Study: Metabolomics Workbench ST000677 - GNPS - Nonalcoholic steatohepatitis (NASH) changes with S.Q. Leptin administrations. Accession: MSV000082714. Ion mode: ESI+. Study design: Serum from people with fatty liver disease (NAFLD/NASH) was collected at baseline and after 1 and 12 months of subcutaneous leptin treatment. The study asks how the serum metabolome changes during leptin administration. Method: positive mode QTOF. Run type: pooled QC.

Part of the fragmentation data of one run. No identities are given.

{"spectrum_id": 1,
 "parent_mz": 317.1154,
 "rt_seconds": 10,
 "ms2": {"59.062": 47, "88.111": 32, "98.975": 85, "128.952": 64, "154.930": 23, "196.966": 33, "214.948": 36, "256.960": 999, "257.964": 22, "258.240": 22, "264.235": 29, "274.968": 51, "282.246": 77, "298.945": 58, "299.154": 41, "300.147": 29, "300.193": 24, "300.252": 64}}

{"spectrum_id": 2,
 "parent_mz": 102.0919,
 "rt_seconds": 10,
 "ms2": {"60.046": 999, "60.083": 97, "102.091": 741}}

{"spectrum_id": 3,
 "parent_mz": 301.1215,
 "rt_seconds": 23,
 "ms2": {"120.966": 64, "136.940": 999, "180.984": 27, "202.969": 63, "218.943": 408, "241.008": 62, "255.111": 55}}

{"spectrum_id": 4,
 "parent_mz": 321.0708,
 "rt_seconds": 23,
 "ms2": {"96.922": 81, "98.919": 88, "112.896": 247, "112.998": 33, "114.893": 103, "121.027": 111, "138.937": 106, "140.936": 46, "140.991": 328, "188.825": 34, "220.943": 38, "235.033": 999, "238.881": 245, "244.785": 51, "246.785": 92, "260.926": 45, "262.924": 94, "321.072": 584}}

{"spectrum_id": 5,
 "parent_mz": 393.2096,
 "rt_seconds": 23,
 "ms2": {"96.923": 30, "112.896": 369, "114.893": 599, "136.939": 162, "138.938": 28, "212.871": 38, "212.971": 27, "228.980": 27, "252.848": 29, "252.862": 52, "260.931": 40, "276.903": 91, "292.876": 140, "294.872": 999, "294.927": 82, "310.846": 38, "311.013": 30, "361.069": 29}}

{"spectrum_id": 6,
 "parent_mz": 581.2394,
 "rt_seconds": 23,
 "ms2": {"136.939": 439, "138.938": 318, "218.943": 343, "220.940": 328, "234.917": 129, "236.917": 208, "283.105": 133, "295.108": 148, "300.944": 326, "302.944": 349, "316.919": 299, "318.917": 830, "398.918": 110, "400.920": 298, "416.894": 155, "480.924": 321, "482.922": 999, "498.893": 335}}

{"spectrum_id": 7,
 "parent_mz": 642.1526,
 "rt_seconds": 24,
 "ms2": {"112.895": 105, "114.891": 68, "136.939": 165, "218.943": 83, "234.918": 127, "292.875": 216, "294.874": 157, "300.945": 95, "316.920": 174, "318.916": 69, "332.891": 92, "380.025": 69, "540.880": 75, "541.879": 67, "543.873": 115, "606.235": 291, "609.344": 68, "642.153": 999}}

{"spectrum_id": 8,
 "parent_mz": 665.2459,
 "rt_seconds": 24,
 "ms2": {"136.939": 201, "218.943": 157, "234.913": 130, "292.876": 213, "300.950": 144, "302.945": 167, "316.919": 228, "318.921": 150, "332.893": 128, "484.916": 156, "529.209": 134, "566.907": 187, "567.314": 643, "578.896": 119, "605.243": 373, "616.350": 375, "647.239": 167, "665.254": 999}}

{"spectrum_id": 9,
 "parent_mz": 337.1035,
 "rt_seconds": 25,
 "ms2": {"112.896": 8, "114.894": 11, "136.941": 70, "138.938": 209, "140.937": 62, "157.044": 6, "172.903": 9, "176.876": 5, "178.872": 8, "236.916": 160, "238.914": 125, "239.063": 9, "239.101": 7, "255.019": 6, "277.063": 6, "292.897": 7, "320.082": 8, "337.106": 999}}

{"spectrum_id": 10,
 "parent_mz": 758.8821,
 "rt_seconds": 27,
 "ms2": {"136.941": 64, "218.942": 98, "234.918": 65, "300.947": 200, "316.921": 308, "332.892": 56, "398.921": 135, "414.895": 50, "464.946": 55, "480.926": 300, "496.897": 164, "562.929": 161, "578.900": 458, "594.868": 78, "594.893": 41, "660.906": 209, "699.125": 60, "758.878": 999}}

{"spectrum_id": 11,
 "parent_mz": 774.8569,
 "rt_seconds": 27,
 "ms2": {"136.940": 73, "218.943": 105, "234.916": 99, "300.948": 118, "316.920": 455, "332.896": 116, "398.920": 132, "414.893": 119, "480.927": 168, "496.904": 332, "512.875": 70, "578.906": 309, "594.878": 436, "610.851": 82, "676.881": 273, "725.422": 36, "725.932": 72, "774.859": 999}}

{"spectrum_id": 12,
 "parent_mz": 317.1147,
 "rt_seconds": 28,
 "ms2": {"136.939": 999, "218.942": 515, "234.917": 226, "299.137": 115, "317.114": 612}}

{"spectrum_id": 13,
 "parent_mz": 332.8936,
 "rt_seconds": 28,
 "ms2": {"136.939": 999, "234.916": 859, "332.892": 337}}

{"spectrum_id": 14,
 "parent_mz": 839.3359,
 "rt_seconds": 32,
 "ms2": {"425.135": 495, "453.165": 999, "839.337": 141}}

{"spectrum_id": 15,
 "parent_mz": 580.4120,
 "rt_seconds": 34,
 "ms2": {"59.052": 14, "89.060": 25, "103.075": 16, "133.084": 33, "145.123": 21, "147.100": 17, "159.137": 26, "177.114": 18, "191.124": 16, "203.162": 15, "235.162": 14, "415.214": 21, "454.161": 27, "476.148": 65, "571.901": 100, "572.402": 21, "578.549": 13, "580.410": 999}}

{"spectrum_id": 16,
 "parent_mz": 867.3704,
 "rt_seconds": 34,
 "ms2": {"451.728": 30, "453.165": 999, "454.882": 154, "867.366": 140}}

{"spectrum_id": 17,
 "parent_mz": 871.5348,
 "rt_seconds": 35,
 "ms2": {"453.166": 37, "454.168": 90, "455.168": 259, "456.170": 312, "457.170": 201, "871.535": 999}}

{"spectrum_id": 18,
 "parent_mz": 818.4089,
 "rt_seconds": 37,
 "ms2": {"119.085": 96, "135.081": 24, "267.122": 22, "281.137": 50, "387.179": 285, "404.205": 178, "415.210": 999, "432.237": 572, "818.406": 336}}

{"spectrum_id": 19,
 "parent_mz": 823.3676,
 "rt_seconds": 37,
 "ms2": {"409.159": 240, "437.191": 999, "453.165": 27, "823.362": 416}}

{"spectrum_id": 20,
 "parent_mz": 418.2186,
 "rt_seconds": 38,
 "ms2": {"91.057": 13, "92.060": 11, "107.088": 11, "117.072": 11, "119.086": 360, "120.089": 328, "121.091": 123, "122.098": 18, "133.066": 12, "135.080": 48, "136.085": 32, "283.148": 12, "297.124": 17, "327.155": 13, "383.219": 33, "401.179": 13, "401.264": 15, "418.218": 999}}

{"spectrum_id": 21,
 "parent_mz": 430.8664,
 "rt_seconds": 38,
 "ms2": {"105.070": 39, "119.084": 80, "120.087": 49, "133.065": 999, "135.079": 59, "151.073": 114, "177.127": 45, "239.168": 59, "279.120": 234, "297.132": 870, "377.292": 33, "395.294": 302, "413.171": 35, "413.199": 99, "413.299": 73, "413.321": 35, "414.201": 181, "415.214": 121}}

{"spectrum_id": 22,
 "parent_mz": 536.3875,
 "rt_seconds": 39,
 "ms2": {"59.052": 21, "89.063": 38, "133.086": 29, "145.121": 28, "159.137": 50, "177.108": 22, "189.149": 22, "191.128": 28, "281.058": 20, "349.266": 22, "438.198": 38, "453.167": 94, "454.168": 999, "519.156": 21, "519.198": 25, "527.872": 174, "528.377": 35, "536.386": 634}}

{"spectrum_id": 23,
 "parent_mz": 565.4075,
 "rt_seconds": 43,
 "ms2": {"59.053": 22, "89.061": 22, "103.075": 13, "133.089": 25, "145.123": 18, "159.138": 47, "161.117": 12, "177.112": 22, "189.148": 22, "191.125": 23, "203.163": 21, "305.228": 13, "314.731": 23, "439.273": 27, "470.337": 18, "556.894": 119, "557.405": 27, "565.404": 999}}

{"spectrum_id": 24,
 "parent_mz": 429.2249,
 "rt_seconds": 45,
 "ms2": {"117.072": 27, "119.087": 448, "133.068": 36, "133.101": 397, "135.082": 72, "149.093": 35, "226.191": 28, "257.056": 45, "279.125": 21, "281.140": 26, "309.174": 145, "313.121": 220, "369.186": 308, "394.307": 25, "411.314": 25, "411.331": 25, "412.305": 79, "429.228": 999}}

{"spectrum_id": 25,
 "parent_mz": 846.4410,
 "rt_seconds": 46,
 "ms2": {"119.086": 105, "135.081": 31, "281.138": 89, "295.117": 23, "397.200": 27, "415.210": 999, "432.236": 365, "846.437": 175}}

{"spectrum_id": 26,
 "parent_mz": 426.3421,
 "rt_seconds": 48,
 "ms2": {"59.053": 76, "101.095": 20, "115.110": 38, "145.127": 17, "159.140": 86, "173.155": 95, "205.156": 18, "217.180": 71, "223.167": 38, "233.163": 23, "275.224": 41, "283.174": 44, "390.340": 36, "390.357": 22, "391.290": 22, "408.314": 22, "409.314": 789, "426.343": 999}}

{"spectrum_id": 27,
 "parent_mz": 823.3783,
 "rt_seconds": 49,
 "ms2": {"409.170": 241, "437.193": 999, "453.166": 21, "455.164": 26, "823.375": 611}}

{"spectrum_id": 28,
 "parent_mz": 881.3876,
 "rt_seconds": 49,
 "ms2": {"453.166": 182, "467.181": 999, "881.379": 336}}

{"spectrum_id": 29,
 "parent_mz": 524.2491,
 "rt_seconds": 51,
 "ms2": {"331.130": 99, "377.091": 48, "387.191": 79, "395.102": 160, "433.153": 66, "451.164": 999, "507.228": 87, "524.254": 200}}

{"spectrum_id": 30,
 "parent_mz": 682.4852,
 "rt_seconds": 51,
 "ms2": {"89.061": 9, "101.097": 6, "133.088": 9, "145.121": 22, "147.102": 11, "159.139": 17, "177.112": 8, "189.151": 15, "191.132": 14, "203.166": 15, "205.149": 11, "278.182": 8, "291.220": 7, "437.177": 7, "622.207": 7, "673.975": 41, "680.298": 11, "682.481": 999}}
